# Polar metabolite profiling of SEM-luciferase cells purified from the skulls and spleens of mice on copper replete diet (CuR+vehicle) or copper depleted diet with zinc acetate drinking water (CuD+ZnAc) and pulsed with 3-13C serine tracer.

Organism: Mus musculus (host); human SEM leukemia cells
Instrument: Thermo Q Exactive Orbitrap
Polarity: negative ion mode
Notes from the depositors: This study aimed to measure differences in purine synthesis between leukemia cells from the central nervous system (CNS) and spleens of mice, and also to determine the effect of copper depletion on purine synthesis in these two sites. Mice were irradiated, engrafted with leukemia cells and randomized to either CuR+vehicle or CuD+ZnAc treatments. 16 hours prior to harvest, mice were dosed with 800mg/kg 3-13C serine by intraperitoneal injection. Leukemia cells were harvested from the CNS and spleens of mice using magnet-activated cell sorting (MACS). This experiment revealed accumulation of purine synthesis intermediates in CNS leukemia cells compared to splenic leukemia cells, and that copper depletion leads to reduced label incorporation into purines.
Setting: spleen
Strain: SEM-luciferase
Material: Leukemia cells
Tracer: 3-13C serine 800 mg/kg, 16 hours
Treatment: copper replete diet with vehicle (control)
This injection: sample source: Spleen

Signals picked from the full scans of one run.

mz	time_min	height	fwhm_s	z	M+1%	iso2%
256.193	2.03	3.1e5	16	-	-	-
425.376	2.03	2.9e5	11	-	-	-
191.020	2.03	2.9e5	14	-	-	-
173.010	2.03	2.8e5	13	-	-	-
277.218	2.03	2.5e5	7	-	-	-
333.209	2.03	2.5e5	9	-	-	-
171.140	2.05	2.9e6	23	-	-	-
457.055	2.05	2.1e6	13	1	29	-
274.003	2.05	2.1e6	21	-	-	-
219.176	2.05	7.1e5	22	-	-	-
629.342	2.05	3.7e5	11	-	-	-
525.666	2.05	3.4e5	14	-	-	-
335.224	2.05	3.4e5	23	-	-	-
291.161	2.05	3.2e5	15	-	-	-
229.181	2.05	2.9e5	8	-	-	-
332.985	2.05	2.7e5	13	-	-	-
604.329	2.05	2.6e5	13	-	-	-
221.083	2.07	1.6e6	29	-	-	-
243.034	2.07	1.2e6	14	-	-	-
582.344	2.07	8.4e5	21	-	-	-
253.145	2.07	8.2e5	21	-	-	-
327.181	2.07	8.2e5	80	-	-	-
185.155	2.07	8.0e5	24	-	-	-
393.983	2.07	7.6e5	13	-	-	-
322.620	2.07	7.2e5	16	-	-	-
228.023	2.07	6.1e5	19	-	-	-
344.538	2.07	5.6e5	21	-	-	-
223.135	2.07	5.2e5	26	-	-	-
413.066	2.07	5.1e5	7	-	-	-
435.253	2.07	4.0e5	16	-	-	-
229.145	2.07	3.9e5	29	-	-	-
311.151	2.07	3.1e5	9	-	-	-
287.224	2.07	3.0e5	18	-	-	-
255.125	2.07	3.0e5	19	-	-	-
207.140	2.07	2.3e5	8	-	-	-
109.041	2.09	1.4e6	7	-	-	-
83.025	2.09	1.2e6	100	-	-	-
91.030	2.09	7.9e5	7	-	-	-
647.252	2.09	5.8e5	14	-	-	-
136.052	2.09	4.9e5	5	-	-	-
120.057	2.09	4.2e5	17	-	-	-
388.189	2.09	3.3e5	7	-	-	-
460.330	2.09	2.9e5	18	-	-	-
123.057	2.09	2.7e5	11	-	-	-
255.033	2.10	1.9e6	15	3	31	-
221.155	2.10	5.9e5	32	-	-	-
201.023	2.10	5.5e5	14	-	-	-
283.135	2.10	5.1e5	16	-	-	-
177.093	2.10	4.7e5	19	-	-	-
389.129	2.10	4.0e5	11	-	-	-
257.140	2.10	3.3e5	20	-	-	-
264.159	2.10	3.0e5	13	-	-	-
359.173	2.10	2.9e5	16	-	-	-
181.055	2.10	2.7e5	9	-	-	-
228.161	2.12	3.6e6	11	1	14	-
346.052	2.12	1.8e6	10	-	-	-
212.013	2.12	1.5e6	14	-	-	-
230.998	2.12	1.3e6	11	-	-	-
501.667	2.12	1.1e6	16	2	60	-
514.675	2.12	8.9e5	16	2	52	-
214.010	2.12	5.5e5	11	-	-	-
501.293	2.12	4.3e5	14	-	-	-
369.314	2.12	3.8e5	13	-	-	-
225.187	2.12	3.7e5	15	-	-	-
381.125	2.12	3.0e5	6	-	-	-
541.288	2.12	3.0e5	13	-	-	-
350.018	2.12	2.6e5	9	-	-	-
323.170	2.12	2.4e5	11	-	-	-
98.025	2.12	2.2e5	7	-	-	-
326.189	2.14	3.1e6	142	-	-	-
344.037	2.14	1.6e6	16	-	-	-
295.899	2.14	1.4e6	8	-	-	-
646.248	2.14	1.4e6	15	-	-	-
197.997	2.14	1.3e6	11	-	-	-
313.166	2.14	8.7e5	72	-	-	-
163.077	2.14	7.8e5	26	-	-	-
302.062	2.14	7.4e5	11	-	-	-
170.986	2.14	7.1e5	10	-	-	-
438.993	2.14	6.6e5	26	-	-	-
243.172	2.14	6.4e5	13	-	-	-
167.039	2.14	5.8e5	10	-	-	-
297.896	2.14	5.5e5	6	-	-	-
227.130	2.14	5.2e5	21	-	-	-
199.994	2.14	4.7e5	9	-	-	-
301.661	2.14	4.6e5	8	-	-	-
237.078	2.14	4.5e5	24	-	-	-
268.074	2.14	4.4e5	8	-	-	-
840.546	2.14	4.2e5	47	-	-	-
239.093	2.14	4.2e5	7	-	-	-
184.017	2.14	4.1e5	6	-	-	-
257.177	2.14	4.0e5	30	-	-	-
213.016	2.14	3.9e5	8	-	-	-
487.651	2.14	3.9e5	15	-	-	-
443.039	2.14	3.8e5	10	-	-	-
243.125	2.14	3.8e5	30	-	-	-
213.114	2.14	3.4e5	13	-	-	-
213.078	2.14	3.1e5	18	-	-	-
151.041	2.14	3.1e5	10	-	-	-
315.183	2.14	2.9e5	7	-	-	-
313.176	2.14	2.5e5	13	-	-	-
229.109	2.14	2.2e5	10	-	-	-
165.041	2.16	1.5e6	10	-	-	-
237.125	2.16	6.2e5	65	-	-	-
315.024	2.16	5.9e5	22	-	-	-
241.085	2.16	5.7e5	9	-	-	-
145.087	2.16	5.6e5	11	-	-	-
341.282	2.16	4.6e5	16	-	-	-
312.056	2.16	4.2e5	9	-	-	-
153.093	2.16	4.0e5	11	-	-	-
457.267	2.16	4.0e5	13	-	-	-
175.098	2.16	3.8e5	11	-	-	-
301.146	2.16	3.2e5	15	-	-	-
438.103	2.16	3.2e5	7	-	-	-
215.093	2.16	3.1e5	17	-	-	-
197.119	2.16	2.9e5	14	-	-	-
195.103	2.16	2.6e5	9	-	-	-
313.121	2.16	2.2e5	9	-	-	-
254.698	2.18	4.3e6	20	-	-	-
171.103	2.18	2.9e6	13	-	-	-
226.182	2.18	1.6e6	23	-	-	-
214.146	2.18	1.5e6	8	-	-	-
183.103	2.18	9.0e5	10	-	-	-
185.119	2.18	8.4e5	16	-	-	-
375.183	2.18	8.1e5	11	-	-	-
187.135	2.18	6.2e5	26	-	-	-
187.098	2.18	5.8e5	24	-	-	-
340.189	2.18	4.7e5	8	-	-	-
193.992	2.18	4.5e5	28	-	-	-
217.043	2.18	3.9e5	15	-	-	-
321.002	2.18	3.5e5	28	-	-	-
214.182	2.18	3.2e5	9	-	-	-
169.124	2.18	2.8e5	13	-	-	-
400.122	2.20	1.9e6	7	2	44	-
157.087	2.20	1.1e6	21	-	-	-
173.119	2.20	1.1e6	29	-	-	-
662.225	2.20	1.0e6	7	-	-	-
229.156	2.20	9.6e5	8	-	-	-
241.145	2.20	7.5e5	21	-	-	-
169.088	2.20	6.4e5	17	-	-	-
258.172	2.20	5.3e5	13	-	-	-
187.008	2.20	5.0e5	7	-	-	-
382.552	2.20	5.0e5	14	-	-	-
531.088	2.20	4.8e5	5	-	-	-
231.588	2.20	4.8e5	7	-	-	-
256.156	2.20	4.6e5	15	-	-	-
845.245	2.20	4.3e5	5	-	-	-
413.241	2.20	4.2e5	11	-	-	-
167.018	2.20	4.0e5	26	-	-	-
512.209	2.20	3.4e5	7	-	-	-
141.983	2.22	3.7e6	3	1	12	-
243.161	2.22	1.3e6	10	-	-	-
207.013	2.22	1.0e6	16	-	-	-
153.023	2.22	9.1e5	11	-	-	-
458.612	2.22	4.0e5	8	-	-	-
429.024	2.22	3.8e5	15	-	-	-
200.003	2.22	3.6e5	8	-	-	-
173.083	2.22	2.7e5	14	-	-	-
236.003	2.24	4.2e6	14	1	9	-
664.258	2.24	8.4e5	9	1	58	-
176.036	2.24	6.3e5	13	-	-	-
199.098	2.24	4.9e5	28	-	-	-
515.983	2.24	4.8e5	15	-	-	-
149.061	2.24	4.0e5	13	-	-	-
187.062	2.24	3.0e5	22	-	-	-
166.958	2.24	3.0e5	31	-	-	-
503.983	2.26	3.8e6	13	1	24	8
277.030	2.26	3.7e6	13	1	14	-
279.993	2.26	2.1e6	10	-	-	-
107.037	2.26	1.2e6	8	-	-	-
132.057	2.26	8.4e5	11	-	-	-
237.052	2.26	5.9e5	13	-	-	-
148.052	2.26	5.2e5	10	-	-	-
202.109	2.26	3.6e5	11	-	-	-
893.579	2.26	3.0e5	18	-	-	-
623.983	2.26	2.8e5	8	-	-	-
105.046	2.26	2.5e5	6	-	-	-
763.517	2.26	2.0e5	7	-	-	-
126.996	2.28	3.5e6	11	1	9	39
129.056	2.28	1.9e6	15	-	-	-
165.067	2.28	8.9e5	16	-	-	-
312.997	2.28	8.6e5	13	-	-	-
125.988	2.28	4.0e5	10	-	-	-
182.038	2.28	3.1e5	18	-	-	-
206.083	2.28	3.0e5	7	-	-	-
197.013	2.30	2.7e6	10	-	-	-
199.010	2.30	9.0e5	11	-	-	-
423.967	2.30	7.8e5	10	-	-	-
185.083	2.30	5.8e5	26	-	-	-
149.036	2.30	4.8e5	17	-	-	-
480.977	2.30	4.1e5	6	-	-	-
155.072	2.30	3.0e5	18	-	-	-
425.963	2.30	2.1e5	8	-	-	-
209.991	2.32	7.7e5	10	-	-	-
795.564	2.32	2.5e5	22	-	-	-
280.996	2.32	2.5e5	10	-	-	-
201.077	2.32	2.4e5	11	-	-	-
172.099	2.33	6.0e5	23	-	-	-
197.083	2.33	5.0e5	16	-	-	-
222.015	2.33	3.5e5	25	-	-	-
854.598	2.33	2.9e5	21	-	-	-
191.020	2.33	2.3e5	8	-	-	-
137.025	2.35	1.1e6	16	-	-	-
168.013	2.35	1.0e6	29	-	-	-
192.067	2.35	9.1e5	13	-	-	-
649.989	2.35	3.7e5	25	-	-	-
179.072	2.35	3.6e5	30	-	-	-
132.987	2.35	2.4e5	10	-	-	-
364.062	2.37	5.5e5	16	-	-	-
465.110	2.37	3.7e5	14	-	-	-
185.987	2.37	3.3e5	15	-	-	-
741.532	2.37	2.7e5	25	-	-	-
71.890	2.37	2.1e5	8	-	-	-
161.986	2.37	2.0e5	8	-	-	-
241.120	2.39	1.2e6	17	-	-	-
211.098	2.39	6.9e5	23	-	-	-
364.992	2.39	6.5e5	16	-	-	-
148.999	2.39	5.2e5	13	-	-	-
135.046	2.39	3.6e5	22	-	-	-
179.006	2.39	3.4e5	10	-	-	-
203.093	2.39	2.6e5	16	-	-	-
407.003	2.41	1.0e6	20	-	-	-
143.072	2.41	7.5e5	34	-	-	-
146.025	2.41	2.6e5	10	-	-	-
215.141	2.41	2.3e5	9	-	-	-
218.985	2.41	2.1e5	6	-	-	-
178.984	2.43	1.5e6	17	-	-	-
159.103	2.43	6.6e5	36	-	-	-
830.595	2.43	3.6e5	9	-	-	-
896.606	2.43	3.3e5	15	-	-	-
71.890	2.43	2.1e5	14	-	-	-
101.061	2.45	1.3e6	17	-	-	-
135.003	2.45	8.6e5	36	-	-	-
151.040	2.45	8.1e5	14	-	-	-
221.023	2.45	6.5e5	34	-	-	-
178.981	2.45	6.2e5	33	-	-	-
225.162	2.45	3.5e5	11	-	-	-
313.176	2.45	3.0e5	7	-	-	-
749.538	2.45	2.9e5	13	-	-	-
111.020	2.45	2.8e5	18	-	-	-
194.083	2.45	2.7e5	15	-	-	-
284.957	2.45	2.6e5	9	-	-	-
261.938	2.47	2.2e6	15	-	-	-
210.024	2.47	8.1e5	13	-	-	-
468.955	2.47	6.2e5	29	-	-	-
149.001	2.47	5.4e5	9	-	-	-
158.127	2.47	3.4e5	13	-	-	-
227.141	2.47	3.4e5	21	-	-	-
316.012	2.47	3.2e5	16	-	-	-
172.992	2.47	2.7e5	8	-	-	-
297.172	2.47	2.2e5	7	-	-	-
166.985	2.49	2.0e6	46	-	-	-
131.072	2.49	5.6e5	37	-	-	-
310.004	2.49	4.9e5	9	-	-	-
178.928	2.49	4.6e5	32	-	-	-
164.982	2.49	3.0e5	22	-	-	-
199.961	2.49	3.0e5	8	-	-	-
128.009	2.51	9.3e5	13	-	-	-
115.040	2.51	8.7e5	18	-	-	-
138.002	2.51	4.9e5	68	-	-	-
285.208	2.51	2.9e5	13	-	-	-
270.209	2.51	2.3e5	9	-	-	-
165.993	2.53	3.4e6	44	1	7	-
150.990	2.53	3.0e6	44	-	-	-
126.012	2.53	2.8e6	13	-	-	-
181.992	2.53	1.5e6	46	-	-	-
148.988	2.53	4.6e5	9	-	-	-
110.991	2.54	4.6e6	6	-	-	-
148.024	2.54	8.5e5	36	-	-	-
415.009	2.54	5.9e5	21	-	-	-
102.002	2.54	3.9e5	8	-	-	-
136.949	2.54	2.2e5	14	-	-	-
181.000	2.56	5.0e5	23	-	-	-
188.094	2.56	4.2e5	14	-	-	-
147.057	2.56	3.2e5	11	-	-	-
144.112	2.56	3.2e5	9	-	-	-
751.554	2.56	3.2e5	11	-	-	-
116.014	2.56	3.1e5	10	-	-	-
855.601	2.56	2.4e5	10	-	-	-
178.985	2.58	1.7e6	41	-	-	-
121.983	2.58	1.1e6	37	-	-	-
192.999	2.58	4.9e5	15	-	-	-
152.036	2.58	4.2e5	18	-	-	-
161.010	2.58	3.1e5	23	-	-	-
139.007	2.58	2.6e5	7	-	-	-
91.022	2.60	1.4e6	10	-	-	-
178.999	2.60	1.1e6	33	-	-	-
186.114	2.60	1.0e6	20	-	-	-
490.883	2.60	7.9e5	30	-	-	-
178.052	2.60	7.4e5	18	-	-	-
162.993	2.60	5.6e5	38	-	-	-
768.553	2.60	3.7e5	24	-	-	-
138.990	2.60	3.7e5	25	-	-	-
306.966	2.60	3.5e5	28	-	-	-
501.667	2.60	2.7e5	8	-	-	-
179.001	2.62	1.6e6	39	-	-	-
165.997	2.62	8.7e5	42	-	-	-
158.083	2.62	6.9e5	21	-	-	-
413.943	2.62	6.9e5	26	-	-	-
447.005	2.62	5.5e5	18	-	-	-
122.995	2.62	4.2e5	30	-	-	-
219.969	2.62	4.0e5	13	-	-	-
646.247	2.62	3.7e5	7	-	-	-
327.191	2.62	3.5e5	15	-	-	-
209.003	2.62	2.8e5	29	-	-	-
397.949	2.64	3.2e6	22	-	-	-
200.003	2.64	7.2e5	17	-	-	-
446.940	2.64	4.3e5	22	-	-	-
173.082	2.64	3.8e5	15	-	-	-
174.998	2.64	3.8e5	30	-	-	-
74.025	2.64	3.6e5	8	-	-	-
204.052	2.64	3.4e5	10	-	-	-
224.978	2.66	3.1e6	37	-	-	-
179.992	2.66	1.4e6	52	-	-	-
364.993	2.66	8.5e5	7	-	-	-
144.031	2.66	7.1e5	16	-	-	-
151.998	2.66	6.4e5	36	-	-	-
288.110	2.66	5.7e5	16	-	-	-
384.964	2.66	5.6e5	11	-	-	-
83.014	2.68	3.0e6	9	-	-	-
122.033	2.68	8.5e5	13	-	-	-
794.560	2.68	7.3e5	42	1	48	-
172.958	2.68	6.7e5	11	-	-	-
465.074	2.68	5.6e5	6	-	-	-
222.971	2.68	5.2e5	30	-	-	-
425.006	2.68	4.3e5	10	-	-	-
194.005	2.68	2.6e5	33	-	-	-
521.993	2.70	5.7e5	10	-	-	-
399.944	2.70	4.8e5	22	-	-	-
151.964	2.72	2.7e6	25	-	-	-
179.989	2.72	1.2e6	40	-	-	-
176.039	2.72	9.4e5	16	-	-	-
133.017	2.72	6.9e5	30	-	-	-
848.605	2.72	6.5e5	70	-	-	-
165.989	2.72	4.7e5	32	-	-	-
170.010	2.72	3.8e5	9	-	-	-
129.031	2.72	3.8e5	30	-	-	-
195.004	2.74	2.9e6	53	-	-	-
241.084	2.74	2.6e6	11	1	24	-
120.009	2.74	1.8e6	46	-	-	-
151.006	2.74	1.5e6	36	-	-	-
750.550	2.74	8.1e5	8	-	-	-
244.946	2.74	6.5e5	14	-	-	-
173.018	2.74	6.2e5	32	-	-	-
133.995	2.74	3.8e5	30	-	-	-
145.015	2.74	3.2e5	11	-	-	-
125.036	2.76	2.2e6	10	-	-	-
168.967	2.76	1.8e6	22	-	-	-
442.934	2.76	1.6e6	18	-	-	-
125.998	2.76	7.2e5	7	-	-	-
179.977	2.76	6.0e5	33	-	-	-
179.057	2.76	5.6e5	40	-	-	-
549.175	2.76	4.8e5	14	-	-	-
229.145	2.76	4.5e5	18	-	-	-
183.067	2.77	8.8e5	8	-	-	-
177.997	2.77	7.5e5	16	-	-	-
181.000	2.77	6.5e5	8	-	-	-
122.003	2.77	6.2e5	37	-	-	-
804.581	2.77	4.5e5	26	-	-	-
96.999	2.79	1.3e6	41	-	-	-
767.549	2.79	9.0e5	11	-	-	-
480.892	2.79	5.3e5	17	-	-	-
223.981	2.79	5.3e5	24	-	-	-
183.013	2.79	4.9e5	13	-	-	-
298.004	2.79	4.6e5	15	-	-	-
194.988	2.79	3.8e5	28	-	-	-
123.999	2.81	2.2e6	11	-	-	-
592.755	2.81	7.9e5	7	-	-	-
84.992	2.81	7.9e5	9	-	-	-
169.008	2.81	5.9e5	9	-	-	-
136.990	2.81	5.3e5	9	-	-	-
294.961	2.83	4.5e6	24	-	-	-
293.969	2.83	4.0e6	16	-	-	-
167.989	2.83	3.9e6	25	1	17	-
260.923	2.83	2.8e6	19	-	-	-
448.921	2.83	2.8e6	15	-	-	-
302.968	2.83	2.0e6	13	-	-	-
185.961	2.83	1.9e6	26	-	-	-
155.963	2.83	1.5e6	8	-	-	-
109.987	2.83	1.2e6	16	-	-	-
117.056	2.83	1.1e6	13	-	-	-
121.041	2.83	1.1e6	15	-	-	-
855.891	2.83	1.0e6	10	1	83	-
127.968	2.83	7.2e5	9	-	-	-
106.736	2.83	7.0e5	10	-	-	-
187.965	2.83	5.8e5	8	-	-	-
261.959	2.85	4.2e6	15	-	-	-
187.949	2.85	1.9e6	17	-	-	-
171.962	2.85	1.3e6	15	-	-	-
110.987	2.85	1.0e6	8	-	-	-
127.964	2.85	6.8e5	9	-	-	-
144.959	2.87	3.3e6	23	-	-	-
426.969	2.87	2.6e6	11	-	-	-
190.970	2.87	2.4e6	17	-	-	-
105.022	2.87	2.0e6	16	-	-	-
172.954	2.87	1.5e6	14	-	-	-
107.014	2.87	1.0e6	14	-	-	-
167.959	2.87	9.1e5	9	-	-	-
105.976	2.87	7.4e5	11	-	-	-
113.961	2.89	4.6e6	19	-	-	-
128.964	2.89	3.8e6	16	-	-	-
